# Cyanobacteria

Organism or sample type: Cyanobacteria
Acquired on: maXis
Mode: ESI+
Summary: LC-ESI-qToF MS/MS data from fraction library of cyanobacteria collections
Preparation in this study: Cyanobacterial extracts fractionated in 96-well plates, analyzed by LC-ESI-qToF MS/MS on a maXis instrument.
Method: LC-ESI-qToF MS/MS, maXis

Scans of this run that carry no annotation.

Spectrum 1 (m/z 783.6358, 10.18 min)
# m/z  Intensität
393.295  1000
413.264  583
394.298  236
414.267  163
395.299  64
301.144  49

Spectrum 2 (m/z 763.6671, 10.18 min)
# m/z  Intensität
393.296  1000
394.299  413
226.946  121
392.831  70
377.886  64
395.306  62
461.247  59
488.859  59
244.775  57
117.016  56
626.856  56
376.881  55
192.111  54
242.923  53

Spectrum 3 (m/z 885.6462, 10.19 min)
# m/z  Intensität
495.298  1000
494.564  494
413.265  406
496.300  309
495.568  151
414.269  88
497.304  75
496.569  71

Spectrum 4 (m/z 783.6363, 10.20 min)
# m/z  Intensität
393.297  1000
413.265  525
394.299  258
414.268  118
415.270  69

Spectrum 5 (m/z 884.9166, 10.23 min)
# m/z  Intensität
494.569  1000
495.298  429
495.567  329
226.955  173
413.271  153
496.574  142
496.302  111
881.703  90
430.911  84
492.557  66
301.144  53
881.615  52
201.123  52
475.311  50

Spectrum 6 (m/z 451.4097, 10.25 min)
# m/z  Intensität
413.266  1000
414.266  106
303.070  78
289.856  68
167.108  67
353.309  65
381.292  64
369.254  59
234.059  58
189.009  55
386.181  55
360.241  54
413.339  54
400.120  52

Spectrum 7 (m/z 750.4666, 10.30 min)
# m/z  Intensität
709.380  1000
711.378  441
710.381  387
712.380  194
413.263  74

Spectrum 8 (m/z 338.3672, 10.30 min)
# m/z  Intensität
321.314  1000
303.304  429
170.149  384
240.229  370
282.283  356
121.105  274
125.133  265
167.148  260
95.080  256
136.969  251
237.254  242
211.203  238
111.117  233
135.112  233

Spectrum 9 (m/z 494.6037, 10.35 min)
# m/z  Intensität
226.946  1000
492.550  517
270.315  438
387.382  266
413.264  236
415.261  236
335.695  231
242.288  227
381.298  227
149.088  222
212.258  217
414.270  217
475.461  217
388.150  207

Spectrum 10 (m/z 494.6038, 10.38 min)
# m/z  Intensität
226.951  1000
492.546  878
270.313  787
158.962  512
455.338  500
242.282  378
458.300  366
184.885  335
132.983  287
415.268  281
360.118  274
482.285  274
489.656  274
288.920  268

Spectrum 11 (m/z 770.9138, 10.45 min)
# m/z  Intensität
226.951  1000
430.915  737
498.901  576
362.923  528
702.855  428
566.884  316
634.872  241
413.267  192
473.077  170
158.965  161
294.923  161
635.887  146
214.153  141
499.898  124

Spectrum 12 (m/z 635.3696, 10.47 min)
# m/z  Intensität
430.911  1000
362.925  987
226.950  856
561.284  830
563.292  401
158.964  352
633.415  339
562.285  332
363.929  299
498.907  285
566.889  263
564.297  232
227.952  228
462.243  164

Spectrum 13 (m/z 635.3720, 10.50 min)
# m/z  Intensität
362.926  1000
226.949  764
561.283  489
430.912  427
158.962  330
563.296  290
562.284  286
498.900  203
564.292  202
461.226  198
460.229  147
447.216  131
533.248  129
294.936  108

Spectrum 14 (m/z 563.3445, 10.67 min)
# m/z  Intensität
226.949  1000
362.925  764
430.907  714
294.935  333
535.271  212
434.247  188
535.297  188
435.249  181
158.961  170
536.297  160
447.211  118
461.225  106
490.263  106
534.256  100

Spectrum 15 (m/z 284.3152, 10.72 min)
# m/z  Intensität
266.285  1000
216.915  882
225.278  529
198.144  510
280.171  510
218.194  500
245.869  500
115.961  451
238.239  451
170.973  431
202.977  431
245.102  431
268.301  431
258.188  422

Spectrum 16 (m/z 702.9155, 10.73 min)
# m/z  Intensität
226.950  1000
430.913  703
498.906  360
699.477  304
158.962  208
566.882  181
362.923  161
227.952  157
466.533  118
501.353  105
700.484  105
366.897  91
670.470  91
177.799  84

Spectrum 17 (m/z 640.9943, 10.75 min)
# m/z  Intensität
638.539  1000
320.871  700
127.885  611
277.102  600
226.951  589
503.993  556
294.937  544
312.146  511
577.224  500
623.418  489
446.888  467
436.850  456
371.164  433
158.961  411

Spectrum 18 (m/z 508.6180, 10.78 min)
# m/z  Intensität
226.957  1000
441.293  962
505.824  923
199.997  872
453.770  769
285.302  680
187.092  654
271.980  654
336.808  641
284.301  628
441.780  616
306.882  603
308.904  603
441.329  603

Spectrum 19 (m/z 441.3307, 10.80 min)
# m/z  Intensität
439.504  1000
438.503  692
371.159  206
439.783  181
351.212  163
302.176  160
437.065  149
286.298  145
436.986  145
158.958  142
327.014  142
438.248  142
439.403  135
209.034  131

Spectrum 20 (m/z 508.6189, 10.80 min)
# m/z  Intensität
371.158  1000
226.953  783
442.297  783
307.894  477
315.163  477
371.203  450
451.784  433
243.932  414
270.313  414
404.262  396
201.080  387
440.142  387
284.324  378
471.805  378

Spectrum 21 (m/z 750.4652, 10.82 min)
# m/z  Intensität
709.379  1000
711.379  498
710.382  417
712.385  259
713.383  46

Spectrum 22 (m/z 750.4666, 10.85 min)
# m/z  Intensität
709.550  1000
711.549  714
710.555  620
712.552  190
713.561  67
693.515  61
694.520  60
695.515  43
696.505  41
431.004  40

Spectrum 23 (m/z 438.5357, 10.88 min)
# m/z  Intensität
371.338  1000
438.538  891
325.072  740
190.982  699
263.241  644
334.690  644
373.357  603
233.824  562
355.142  562
163.937  548
363.436  521
372.003  521
393.971  521
307.037  507

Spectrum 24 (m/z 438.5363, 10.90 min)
# m/z  Intensität
371.336  1000
371.387  797
435.923  797
366.989  770
350.038  608
307.047  554
195.844  541
301.320  527
330.651  514
393.330  500
433.702  486
436.663  473
438.538  446
372.343  392

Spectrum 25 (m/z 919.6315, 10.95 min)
# m/z  Intensität
227.060  1000
591.549  977
677.623  665
832.940  450
592.553  440
431.119  406
659.597  406
901.965  403
559.496  389
159.039  279
875.973  275
228.061  272
593.549  245
651.154  238

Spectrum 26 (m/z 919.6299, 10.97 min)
# m/z  Intensität
591.543  1000
227.060  669
677.619  516
363.095  339
592.554  322
504.492  284
902.978  237
503.490  222
567.156  209
593.558  209
679.617  195
703.210  195
904.008  185
531.495  182

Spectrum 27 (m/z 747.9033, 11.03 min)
# m/z  Intensität
709.724  1000
710.727  369
711.721  286
712.731  105
227.057  93
159.039  53
695.692  51
431.131  48
494.810  41

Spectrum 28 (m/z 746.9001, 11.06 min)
# m/z  Intensität
709.723  1000
711.716  202
710.725  156
227.060  111
693.679  81
321.011  74
159.039  57
244.057  49
307.795  49
201.033  48
507.392  48
311.066  47
696.089  46
228.058  45

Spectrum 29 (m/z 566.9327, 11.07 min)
# m/z  Intensität
227.058  1000
363.101  690
431.123  363
295.078  317
159.040  134
432.116  121
499.153  84
364.099  70
296.091  65
365.099  60
563.571  54
497.200  48
228.064  47
282.049  45

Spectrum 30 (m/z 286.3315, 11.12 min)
# m/z  Intensität
96.133  1000
217.025  927
219.036  854
242.959  836
184.975  764
283.328  764
133.903  746
220.974  746
280.040  691
120.984  636
